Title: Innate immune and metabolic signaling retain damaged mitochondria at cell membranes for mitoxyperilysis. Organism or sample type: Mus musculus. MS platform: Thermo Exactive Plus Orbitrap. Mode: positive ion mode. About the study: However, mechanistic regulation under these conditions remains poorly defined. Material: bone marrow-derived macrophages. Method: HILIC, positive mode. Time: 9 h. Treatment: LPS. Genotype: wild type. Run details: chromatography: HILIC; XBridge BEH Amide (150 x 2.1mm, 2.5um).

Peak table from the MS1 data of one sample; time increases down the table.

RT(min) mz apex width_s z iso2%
14.34 773.9421 3.5e5 11 - -
14.34 132.0615 3.0e5 9 - -
14.34 391.0723 3.0e5 18 - -
14.34 353.0995 2.8e5 11 - -
14.34 149.9403 2.7e5 54 - -
14.34 135.9256 2.3e5 54 - -
14.38 263.1383 2.7e6 14 1 -
14.38 292.1019 2.5e6 14 1 -
14.38 786.8864 1.9e6 11 2 -
14.38 126.1025 1.5e6 14 - -
14.38 433.2469 1.4e6 9 - -
14.38 678.9006 1.0e6 11 2 -
14.38 209.0918 9.4e5 11 - -
14.38 126.0549 8.5e5 18 - -
14.38 191.0483 7.4e5 14 - -
14.38 770.9176 5.9e5 11 2 -
14.38 778.9000 5.4e5 11 2 -
14.38 700.5692 5.2e5 11 - -
14.38 192.0655 4.1e5 11 - -
14.38 538.5190 4.0e5 11 - -
14.38 816.8655 3.3e5 14 - -
14.38 176.0540 3.1e5 30 - -
14.38 787.9574 2.7e5 11 2 -
14.38 240.0083 2.7e5 18 - -
14.38 121.0283 2.5e5 18 - -
14.38 84.0443 2.3e5 28 - -
14.42 186.0759 3.1e6 14 1 -
14.42 265.0242 2.7e6 14 1 39
14.42 263.0237 2.4e6 14 - -
14.42 133.0988 1.4e6 14 - -
14.42 355.0919 1.4e6 9 - -
14.42 144.0654 1.2e6 14 - -
14.42 222.0968 1.2e6 9 - -
14.42 227.9904 8.2e5 14 - -
14.42 750.9209 8.1e5 9 2 -
14.42 357.0879 7.5e5 9 - -
14.42 265.0208 7.4e5 14 - -
14.42 520.5083 6.5e5 11 - -
14.42 208.0635 6.4e5 28 - -
14.42 319.1152 6.2e5 9 - -
